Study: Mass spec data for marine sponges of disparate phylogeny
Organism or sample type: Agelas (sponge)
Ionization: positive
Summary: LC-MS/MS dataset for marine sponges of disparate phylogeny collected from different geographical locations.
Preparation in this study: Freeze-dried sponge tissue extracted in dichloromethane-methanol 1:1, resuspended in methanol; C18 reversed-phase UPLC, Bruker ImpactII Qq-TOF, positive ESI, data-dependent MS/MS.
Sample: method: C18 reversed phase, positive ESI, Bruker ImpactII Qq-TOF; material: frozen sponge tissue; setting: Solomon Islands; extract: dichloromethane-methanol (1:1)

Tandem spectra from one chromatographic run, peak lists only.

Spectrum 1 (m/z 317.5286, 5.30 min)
ProductMz: 143.944, 145.942, 148.087, 171.939, 172.942, 173.937, 174.940, 187.097, 204.124, 217.119, 229.119, 232.068, 233.068, 245.058, 246.057, 246.146, 273.156, 275.172, 292.199
Rel. Int.: 98, 99, 34, 999, 52, 960, 50, 63, 38, 32, 96, 69, 75, 39, 37, 32, 36, 48, 99

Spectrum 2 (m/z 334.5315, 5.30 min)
ProductMz: 99.066, 143.944, 145.942, 171.939, 172.942, 173.936, 174.940, 175.097, 185.082, 188.965, 190.963, 197.082, 201.077, 214.108, 215.092, 216.076, 227.103, 232.059, 239.103, 244.130, 256.130, 273.156
Rel. Int.: 33, 99, 93, 989, 55, 999, 53, 47, 42, 70, 65, 66, 45, 94, 39, 41, 34, 31, 59, 51, 104, 79

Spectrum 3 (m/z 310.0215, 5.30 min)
ProductMz: 138.089, 143.944, 145.942, 146.071, 163.097, 171.939, 172.942, 173.937, 174.940, 175.097, 187.098, 188.965, 199.097, 203.092, 217.119, 229.119, 241.119, 258.145, 310.023
Rel. Int.: 113, 108, 101, 53, 34, 999, 50, 949, 44, 44, 78, 31, 63, 37, 37, 175, 55, 59, 61

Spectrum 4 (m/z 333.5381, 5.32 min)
ProductMz: 99.066, 143.944, 145.942, 161.082, 171.938, 172.942, 173.936, 174.940, 175.097, 185.081, 188.965, 190.963, 197.081, 214.108, 227.103, 231.060, 232.059, 239.103, 244.130, 256.129, 273.156, 318.025
Rel. Int.: 35, 111, 100, 36, 999, 57, 916, 49, 68, 54, 82, 77, 88, 131, 42, 34, 35, 83, 70, 129, 100, 35

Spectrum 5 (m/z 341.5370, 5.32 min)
ProductMz: 99.066, 143.943, 145.942, 171.938, 172.941, 173.936, 174.939, 190.963, 201.076, 213.076, 230.103, 239.058, 240.057, 289.151
Rel. Int.: 40, 95, 85, 999, 58, 989, 56, 35, 180, 67, 129, 42, 40, 30

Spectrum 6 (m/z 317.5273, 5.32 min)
ProductMz: 96.055, 99.066, 143.944, 145.941, 148.086, 160.086, 171.938, 172.942, 173.936, 174.939, 177.112, 187.097, 204.124, 229.119, 232.068, 233.067, 245.057, 246.057, 275.172, 292.198
Rel. Int.: 33, 33, 111, 97, 43, 39, 999, 51, 920, 47, 35, 50, 33, 78, 67, 69, 37, 39, 38, 76

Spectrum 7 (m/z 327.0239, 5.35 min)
ProductMz: 100.050, 143.943, 145.941, 171.938, 172.941, 173.080, 173.936, 174.939, 243.097, 309.176, 327.021
Rel. Int.: 57, 115, 110, 999, 59, 32, 979, 55, 38, 100, 32

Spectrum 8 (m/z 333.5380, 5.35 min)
ProductMz: 143.943, 145.941, 171.938, 172.941, 173.936, 174.939, 175.096, 185.081, 188.964, 190.962, 197.080, 214.107, 227.102, 231.059, 232.058, 239.102, 244.128, 256.129, 273.155, 318.025
Rel. Int.: 98, 89, 999, 52, 906, 55, 59, 47, 83, 76, 73, 111, 36, 34, 35, 70, 61, 118, 97, 31

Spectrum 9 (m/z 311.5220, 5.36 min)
ProductMz: 96.055, 122.070, 143.943, 145.075, 145.941, 147.090, 148.086, 152.086, 171.938, 172.941, 173.935, 174.065, 174.101, 174.939, 203.091, 225.057, 226.056, 231.133, 233.113, 278.170, 303.165, 304.149
Rel. Int.: 37, 99, 115, 32, 110, 43, 67, 32, 999, 51, 962, 51, 31, 52, 52, 34, 39, 31, 47, 64, 49, 71

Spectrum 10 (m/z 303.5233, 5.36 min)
ProductMz: 96.055, 107.060, 122.070, 133.075, 143.943, 145.076, 145.941, 148.086, 171.938, 172.941, 173.936, 174.939, 216.122, 217.056, 218.056, 228.122, 230.046, 231.045, 233.149, 245.149, 262.176, 288.155
Rel. Int.: 36, 39, 118, 51, 111, 46, 109, 37, 999, 54, 959, 56, 133, 170, 167, 74, 45, 47, 41, 38, 139, 171

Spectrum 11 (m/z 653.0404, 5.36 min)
ProductMz: 243.097, 256.129, 273.155, 292.150, 309.176, 310.178, 318.129, 335.155, 336.158, 361.134, 431.055, 433.052, 444.085, 446.084, 480.106, 482.105, 506.086, 508.084, 634.041, 636.039, 651.037, 653.035
Rel. Int.: 213, 71, 86, 87, 619, 86, 118, 933, 137, 269, 49, 84, 54, 56, 196, 193, 57, 50, 95, 54, 476, 999

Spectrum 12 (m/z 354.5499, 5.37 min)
ProductMz: 141.065, 143.943, 145.941, 158.092, 171.938, 172.941, 173.936, 174.939, 188.964, 190.962, 197.080, 214.107, 226.107, 227.102, 239.101, 244.058, 252.070, 253.069, 256.128, 268.128, 298.150, 339.036
Rel. Int.: 48, 78, 66, 48, 999, 48, 860, 38, 107, 87, 39, 62, 47, 51, 87, 35, 35, 37, 87, 35, 39, 46

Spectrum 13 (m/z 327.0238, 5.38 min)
ProductMz: 100.049, 143.942, 145.940, 171.937, 172.940, 173.934, 174.938, 243.095, 309.174, 327.019
Rel. Int.: 67, 114, 111, 999, 58, 985, 54, 33, 121, 36

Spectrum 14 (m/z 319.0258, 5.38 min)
ProductMz: 96.054, 98.070, 143.942, 145.940, 148.084, 160.084, 171.936, 172.939, 173.934, 174.937, 177.111, 188.079, 217.105, 233.059, 234.058, 247.126, 293.179, 319.021
Rel. Int.: 67, 34, 115, 104, 77, 105, 999, 52, 975, 52, 38, 34, 30, 31, 30, 38, 69, 45

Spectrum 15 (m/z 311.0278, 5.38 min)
ProductMz: 96.054, 122.069, 134.069, 136.085, 139.096, 143.942, 145.940, 148.085, 152.085, 165.075, 171.936, 172.940, 173.934, 174.938, 225.059, 226.057, 231.132, 277.184, 278.168, 303.163, 304.148, 311.024
Rel. Int.: 57, 158, 36, 43, 49, 120, 110, 88, 53, 40, 999, 54, 957, 53, 42, 38, 44, 45, 42, 79, 50, 95

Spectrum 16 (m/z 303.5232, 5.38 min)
ProductMz: 96.054, 107.059, 122.069, 133.074, 143.942, 145.074, 145.940, 148.085, 171.936, 172.939, 173.934, 174.938, 216.121, 217.055, 218.054, 228.121, 230.044, 231.043, 233.147, 245.147, 262.173, 288.152
Rel. Int.: 46, 38, 111, 60, 123, 51, 119, 37, 999, 54, 965, 57, 141, 168, 167, 76, 46, 45, 44, 40, 150, 169

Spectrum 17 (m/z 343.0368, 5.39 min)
ProductMz: 100.049, 143.942, 145.940, 171.936, 172.940, 173.934, 174.937, 201.074, 230.100, 309.174, 327.019, 335.152
Rel. Int.: 31, 85, 87, 933, 58, 999, 54, 64, 42, 44, 48, 57

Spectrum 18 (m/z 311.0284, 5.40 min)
ProductMz: 96.053, 98.069, 110.068, 122.068, 134.068, 136.083, 139.094, 143.940, 145.938, 148.083, 152.083, 165.073, 171.934, 172.938, 173.932, 174.936, 225.058, 226.057, 231.129, 248.155, 277.181, 303.159
Rel. Int.: 89, 50, 46, 240, 56, 67, 67, 135, 133, 126, 71, 60, 999, 59, 966, 56, 50, 46, 71, 40, 64, 112

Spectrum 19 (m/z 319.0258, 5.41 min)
ProductMz: 96.053, 98.069, 143.940, 145.938, 148.083, 160.082, 171.934, 172.938, 173.932, 174.936, 177.109, 233.056, 247.123, 293.175
Rel. Int.: 70, 36, 112, 105, 79, 101, 999, 56, 973, 51, 41, 32, 40, 75

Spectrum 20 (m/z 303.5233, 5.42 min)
ProductMz: 96.053, 107.058, 122.068, 133.073, 143.940, 145.073, 145.938, 148.083, 171.934, 172.938, 173.932, 174.936, 216.119, 217.052, 218.051, 228.118, 230.042, 231.041, 233.144, 245.145, 262.170, 288.149
Rel. Int.: 36, 48, 111, 48, 114, 52, 107, 47, 998, 52, 999, 59, 132, 168, 157, 70, 41, 48, 40, 44, 150, 172

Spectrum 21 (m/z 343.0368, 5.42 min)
ProductMz: 100.048, 143.940, 145.938, 171.934, 172.938, 173.932, 174.935, 201.072, 215.087, 230.097, 257.107, 309.170, 327.015, 335.148
Rel. Int.: 36, 86, 88, 972, 57, 999, 62, 39, 36, 36, 32, 49, 45, 65

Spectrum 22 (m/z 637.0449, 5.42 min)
ProductMz: 96.053, 98.069, 122.068, 148.083, 160.082, 164.077, 165.109, 177.108, 189.108, 200.077, 217.103, 245.108, 247.123, 259.123, 262.134, 276.149, 293.175, 302.128, 319.154, 464.102, 466.101, 635.028
Rel. Int.: 277, 87, 146, 518, 255, 207, 74, 477, 94, 78, 147, 105, 295, 263, 77, 292, 466, 101, 214, 240, 230, 999

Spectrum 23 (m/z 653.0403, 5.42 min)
ProductMz: 100.048, 243.092, 257.108, 259.086, 271.087, 275.117, 292.143, 309.170, 310.172, 318.122, 335.148, 336.151, 361.127, 362.129, 480.097, 481.100, 482.095, 483.098, 506.076, 508.074, 634.028, 651.024
Rel. Int.: 55, 59, 49, 75, 46, 40, 103, 686, 95, 130, 999, 147, 273, 45, 202, 46, 196, 36, 53, 53, 42, 485

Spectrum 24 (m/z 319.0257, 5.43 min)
ProductMz: 96.053, 98.068, 122.067, 143.939, 145.937, 148.082, 160.081, 162.097, 171.933, 172.936, 173.931, 174.934, 177.107, 234.054, 247.122, 293.173
Rel. Int.: 83, 42, 32, 131, 116, 92, 106, 33, 999, 57, 959, 57, 42, 30, 43, 76

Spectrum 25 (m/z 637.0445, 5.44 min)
ProductMz: 96.053, 98.068, 122.067, 148.082, 160.081, 164.076, 165.108, 177.107, 189.107, 200.076, 217.101, 245.106, 247.122, 259.121, 262.132, 276.147, 293.173, 302.126, 319.151, 464.099, 466.098, 635.023
Rel. Int.: 283, 93, 156, 527, 276, 212, 76, 483, 101, 75, 134, 113, 303, 251, 95, 298, 444, 93, 215, 240, 242, 999

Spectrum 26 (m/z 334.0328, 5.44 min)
ProductMz: 96.053, 122.067, 143.939, 145.937, 148.082, 160.081, 163.067, 171.933, 172.936, 173.931, 174.934, 175.090, 177.107, 188.959, 190.957, 199.091, 214.101, 229.111, 241.111, 256.122, 326.023
Rel. Int.: 44, 46, 103, 88, 42, 41, 34, 999, 61, 956, 49, 37, 31, 54, 47, 33, 48, 37, 40, 42, 34

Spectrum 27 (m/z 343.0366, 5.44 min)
ProductMz: 100.047, 143.940, 145.937, 171.933, 172.936, 173.931, 174.934, 215.085, 309.168, 327.013, 335.146
Rel. Int.: 39, 83, 78, 959, 58, 999, 52, 39, 60, 53, 76

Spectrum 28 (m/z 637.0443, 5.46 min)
ProductMz: 96.053, 98.068, 122.067, 148.082, 160.081, 164.076, 165.108, 177.107, 189.107, 200.076, 217.102, 245.106, 247.122, 259.121, 262.132, 276.147, 293.173, 302.126, 319.152, 464.099, 466.098, 635.023
Rel. Int.: 369, 145, 187, 664, 342, 285, 100, 587, 124, 102, 153, 134, 386, 285, 111, 370, 549, 108, 261, 279, 282, 999

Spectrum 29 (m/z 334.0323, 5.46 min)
ProductMz: 96.053, 122.067, 143.939, 145.937, 148.082, 160.082, 163.067, 171.933, 172.936, 173.931, 174.934, 175.092, 177.107, 188.959, 190.957, 199.090, 214.101, 229.111, 241.112, 326.022
Rel. Int.: 38, 45, 106, 83, 48, 43, 31, 963, 64, 999, 57, 31, 40, 52, 42, 34, 37, 32, 42, 31

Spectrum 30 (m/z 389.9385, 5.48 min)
ProductMz: 80.047, 110.067, 122.067, 123.070, 124.082, 139.093, 251.839, 387.927, 388.271
Rel. Int.: 117, 160, 999, 66, 44, 92, 30, 34, 97

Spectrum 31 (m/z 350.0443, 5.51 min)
ProductMz: 143.939, 145.937, 160.081, 171.933, 172.936, 173.931, 174.934, 175.089, 186.060, 187.091, 215.085, 245.105, 257.105, 274.131, 318.007, 319.008, 323.184, 333.020, 334.019, 335.019
Rel. Int.: 79, 79, 34, 999, 54, 960, 58, 34, 30, 37, 67, 47, 56, 42, 48, 35, 36, 46, 88, 53

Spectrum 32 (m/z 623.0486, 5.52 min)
ProductMz: 96.052, 98.068, 110.067, 122.067, 123.070, 139.093, 148.081, 149.084, 160.081, 165.107, 177.107, 189.107, 201.106, 231.127, 243.126, 248.153, 260.152, 277.178, 312.017, 450.102, 620.032, 621.028
Rel. Int.: 71, 53, 90, 804, 67, 72, 476, 51, 101, 43, 87, 37, 48, 128, 105, 139, 80, 56, 40, 57, 118, 999

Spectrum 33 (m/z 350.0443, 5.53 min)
ProductMz: 143.939, 145.937, 160.081, 171.933, 172.936, 173.931, 174.934, 186.060, 187.091, 203.086, 215.085, 245.106, 257.106, 274.132, 318.008, 323.183, 333.020, 334.020, 335.019
Rel. Int.: 87, 72, 31, 975, 55, 999, 57, 41, 34, 35, 69, 53, 59, 44, 46, 42, 42, 100, 47

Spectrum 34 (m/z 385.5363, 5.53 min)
ProductMz: 80.047, 110.067, 122.067, 126.018, 134.066, 139.093, 171.933, 173.931, 249.841
Rel. Int.: 99, 149, 999, 52, 39, 84, 84, 82, 31

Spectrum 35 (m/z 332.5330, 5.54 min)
ProductMz: 96.053, 122.067, 143.939, 145.937, 148.082, 160.081, 171.933, 172.936, 173.931, 174.934, 177.106, 188.959, 190.957, 257.106, 317.018
Rel. Int.: 35, 36, 106, 65, 41, 34, 999, 42, 760, 34, 37, 40, 31, 30, 31

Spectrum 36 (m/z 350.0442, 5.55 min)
ProductMz: 143.939, 145.937, 160.081, 171.933, 172.936, 173.931, 174.934, 175.089, 186.059, 187.091, 203.085, 215.085, 245.106, 248.059, 257.105, 274.131, 318.007, 323.183, 333.021, 334.020, 335.019
Rel. Int.: 93, 86, 33, 977, 56, 999, 56, 32, 43, 39, 33, 76, 53, 30, 55, 43, 42, 46, 39, 98, 53

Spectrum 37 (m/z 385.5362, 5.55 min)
ProductMz: 80.047, 110.067, 122.067, 126.017, 134.067, 139.093, 171.933, 173.931, 249.841, 251.839, 255.126, 267.126, 323.017
Rel. Int.: 104, 156, 999, 89, 56, 87, 115, 122, 38, 31, 33, 40, 31

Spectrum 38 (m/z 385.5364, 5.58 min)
ProductMz: 80.047, 110.068, 122.067, 126.018, 134.067, 138.017, 139.093, 171.933, 173.931, 175.092, 188.959, 225.106, 228.043, 229.041, 249.841, 251.839, 255.127, 267.126, 284.152, 322.019, 323.018, 324.017
Rel. Int.: 116, 189, 999, 202, 134, 43, 80, 290, 297, 45, 34, 50, 59, 64, 41, 35, 81, 96, 54, 34, 66, 45

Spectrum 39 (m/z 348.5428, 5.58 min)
ProductMz: 143.939, 145.937, 171.933, 172.936, 173.931, 174.934, 175.089, 186.060, 187.091, 215.085, 245.106, 248.059, 257.106, 274.132, 323.183, 333.021, 334.020, 335.019
Rel. Int.: 95, 82, 999, 49, 912, 39, 31, 34, 34, 64, 44, 33, 48, 42, 39, 34, 71, 37

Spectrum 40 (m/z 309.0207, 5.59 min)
ProductMz: 96.052, 98.068, 110.068, 122.067, 134.067, 136.082, 139.093, 143.939, 145.937, 148.082, 152.082, 160.081, 165.071, 171.933, 172.936, 173.931, 189.107, 225.057, 231.127, 248.153, 277.179, 303.157
Rel. Int.: 64, 39, 33, 172, 41, 55, 54, 132, 76, 150, 58, 35, 48, 999, 46, 627, 37, 41, 63, 33, 58, 107

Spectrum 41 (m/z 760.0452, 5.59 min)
ProductMz: 122.067, 175.092, 207.048, 255.125, 257.106, 274.132, 364.106, 381.132, 416.168, 417.170, 442.147, 443.150, 468.125, 587.094, 588.097, 589.093, 590.096, 613.074, 615.070, 645.028, 742.010, 758.019
Rel. Int.: 64, 100, 180, 59, 117, 59, 95, 62, 999, 175, 504, 112, 62, 703, 238, 843, 186, 103, 112, 63, 72, 717

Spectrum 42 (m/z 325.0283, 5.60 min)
ProductMz: 143.940, 145.938, 160.081, 171.933, 172.937, 173.931, 174.934, 187.092, 188.076, 189.071, 215.086, 216.070, 233.096, 257.106, 259.085, 309.168
Rel. Int.: 105, 92, 49, 999, 51, 798, 43, 39, 41, 47, 87, 90, 34, 37, 42, 34

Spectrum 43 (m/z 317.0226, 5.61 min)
ProductMz: 96.052, 143.939, 145.937, 148.082, 160.081, 171.933, 172.936, 173.931, 174.934, 177.107, 293.173
Rel. Int.: 55, 112, 74, 64, 86, 999, 50, 696, 32, 31, 53

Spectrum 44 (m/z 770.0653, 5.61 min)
ProductMz: 175.092, 187.092, 243.127, 254.119, 255.126, 256.129, 267.126, 268.128, 272.153, 284.152, 443.079, 445.077, 455.078, 457.077, 474.103, 633.029, 643.032, 644.034, 645.029, 646.031, 647.027, 648.029
Rel. Int.: 290, 106, 111, 168, 698, 106, 562, 105, 183, 780, 106, 116, 296, 305, 113, 129, 526, 142, 999, 319, 526, 135

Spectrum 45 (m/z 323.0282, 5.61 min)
ProductMz: 143.939, 145.937, 171.933, 172.936, 173.931, 174.934, 188.959, 189.070, 200.959, 215.085, 216.071, 231.091, 259.085, 259.121, 276.147
Rel. Int.: 90, 80, 999, 43, 799, 82, 39, 118, 36, 36, 32, 31, 102, 41, 33

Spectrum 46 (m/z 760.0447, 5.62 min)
ProductMz: 148.081, 175.091, 207.047, 257.106, 274.131, 364.106, 381.132, 416.168, 417.171, 418.168, 442.147, 443.149, 468.125, 587.094, 588.097, 589.093, 590.095, 613.072, 615.070, 645.029, 742.008, 758.021
Rel. Int.: 44, 82, 136, 84, 64, 59, 56, 999, 156, 42, 521, 84, 55, 796, 206, 787, 197, 98, 119, 46, 56, 654

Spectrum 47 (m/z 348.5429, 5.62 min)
ProductMz: 143.939, 145.937, 171.933, 172.936, 173.931, 174.934, 186.060, 187.091, 215.085, 245.106, 257.106, 274.132, 323.183, 333.021, 334.020, 335.019
Rel. Int.: 97, 82, 999, 57, 894, 48, 33, 36, 57, 40, 45, 38, 37, 33, 66, 31

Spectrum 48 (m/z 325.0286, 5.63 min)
ProductMz: 143.940, 145.938, 160.081, 171.933, 172.937, 173.931, 174.935, 187.091, 188.075, 189.071, 215.086, 216.070, 257.106, 259.085
Rel. Int.: 111, 87, 35, 999, 52, 768, 37, 37, 35, 71, 70, 70, 36, 58

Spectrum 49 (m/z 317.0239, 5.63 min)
ProductMz: 96.053, 143.940, 145.937, 148.082, 160.081, 171.933, 172.937, 173.931, 217.101, 293.173
Rel. Int.: 47, 109, 80, 59, 92, 999, 53, 703, 31, 49

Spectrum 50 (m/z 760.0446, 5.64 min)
ProductMz: 148.082, 175.092, 207.048, 257.106, 274.131, 364.107, 381.134, 416.169, 417.171, 442.147, 443.151, 468.125, 554.056, 587.095, 588.097, 589.093, 590.096, 613.075, 615.072, 645.027, 742.010, 758.022
Rel. Int.: 44, 67, 110, 90, 50, 71, 41, 999, 153, 500, 83, 64, 41, 769, 198, 786, 146, 102, 108, 47, 54, 691

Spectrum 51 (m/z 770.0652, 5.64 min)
ProductMz: 175.092, 187.092, 207.048, 243.127, 254.119, 255.127, 256.128, 267.126, 272.153, 284.153, 285.155, 445.076, 455.078, 457.077, 472.105, 633.029, 643.031, 644.034, 645.029, 646.033, 647.027, 648.031
Rel. Int.: 292, 110, 173, 99, 115, 651, 104, 534, 124, 648, 114, 106, 280, 295, 99, 162, 456, 162, 999, 271, 504, 152

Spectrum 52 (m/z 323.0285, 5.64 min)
ProductMz: 143.939, 145.938, 171.933, 172.937, 173.931, 174.934, 185.076, 188.959, 189.071, 227.096, 244.098, 257.106, 259.085, 259.121, 276.148
Rel. Int.: 101, 90, 999, 40, 791, 77, 31, 41, 80, 36, 31, 38, 73, 40, 38

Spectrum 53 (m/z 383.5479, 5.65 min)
ProductMz: 110.068, 122.067, 126.018, 128.067, 134.067, 138.017, 171.933, 173.931, 175.092, 188.959, 190.957, 213.106, 225.106, 228.043, 229.042, 255.127, 267.127, 284.152, 317.018, 322.019, 323.018, 324.017
Rel. Int.: 90, 75, 792, 64, 521, 171, 999, 840, 151, 131, 108, 87, 162, 273, 223, 301, 366, 213, 74, 184, 323, 141

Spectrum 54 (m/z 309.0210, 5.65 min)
ProductMz: 96.053, 98.068, 122.067, 134.067, 136.082, 139.093, 143.939, 145.937, 148.082, 152.082, 160.082, 165.071, 171.933, 172.936, 173.931, 189.107, 201.107, 225.057, 231.128, 277.179, 303.158
Rel. Int.: 53, 36, 133, 38, 48, 40, 125, 77, 174, 46, 38, 35, 999, 49, 619, 42, 36, 37, 56, 53, 102

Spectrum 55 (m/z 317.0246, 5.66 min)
ProductMz: 96.053, 143.940, 145.937, 148.082, 160.081, 171.933, 172.937, 173.931, 188.075, 217.102, 276.147, 293.174
Rel. Int.: 44, 122, 86, 64, 116, 999, 50, 740, 44, 45, 38, 43

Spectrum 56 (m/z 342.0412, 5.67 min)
ProductMz: 96.052, 98.068, 114.062, 122.067, 143.939, 145.937, 148.082, 171.933, 172.936, 173.931, 174.935, 177.107, 188.959, 190.958, 199.091, 229.110, 241.111, 325.022, 326.022, 327.022
Rel. Int.: 39, 36, 47, 48, 94, 93, 50, 994, 52, 999, 58, 46, 44, 42, 56, 49, 78, 69, 152, 80

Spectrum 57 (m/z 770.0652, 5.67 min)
ProductMz: 175.092, 207.048, 239.096, 254.119, 255.127, 267.126, 272.153, 284.152, 285.153, 455.079, 457.076, 552.059, 633.031, 643.031, 644.034, 645.029, 646.032, 647.026, 648.030, 740.012, 760.018, 762.018
Rel. Int.: 356, 258, 120, 159, 576, 515, 139, 686, 114, 303, 304, 109, 135, 493, 167, 999, 320, 477, 164, 157, 132, 117

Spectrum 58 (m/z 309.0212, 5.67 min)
ProductMz: 96.053, 98.068, 122.067, 134.067, 136.082, 139.093, 143.939, 145.937, 148.082, 152.082, 160.081, 171.933, 172.936, 173.931, 189.107, 201.107, 229.112, 231.127, 260.153, 277.179, 303.157
Rel. Int.: 49, 33, 110, 37, 46, 33, 128, 77, 198, 39, 40, 999, 46, 639, 43, 40, 30, 55, 34, 48, 97

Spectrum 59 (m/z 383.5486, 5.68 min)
ProductMz: 110.068, 126.018, 128.067, 134.067, 138.017, 143.940, 171.933, 173.931, 175.092, 188.959, 190.957, 213.106, 225.106, 228.043, 229.042, 255.127, 267.126, 284.153, 317.019, 322.020, 323.018, 324.017
Rel. Int.: 94, 724, 59, 490, 151, 62, 999, 922, 157, 126, 107, 90, 158, 243, 199, 264, 358, 191, 85, 180, 293, 143

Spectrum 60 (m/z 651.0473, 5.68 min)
ProductMz: 122.067, 227.096, 229.112, 231.091, 241.112, 243.091, 244.099, 245.106, 258.137, 259.085, 259.122, 271.085, 276.148, 288.147, 447.072, 449.072, 478.098, 617.016, 619.014, 621.013, 648.026, 649.024
Rel. Int.: 154, 216, 774, 226, 353, 173, 164, 194, 122, 464, 411, 287, 597, 392, 138, 234, 122, 117, 249, 129, 151, 999
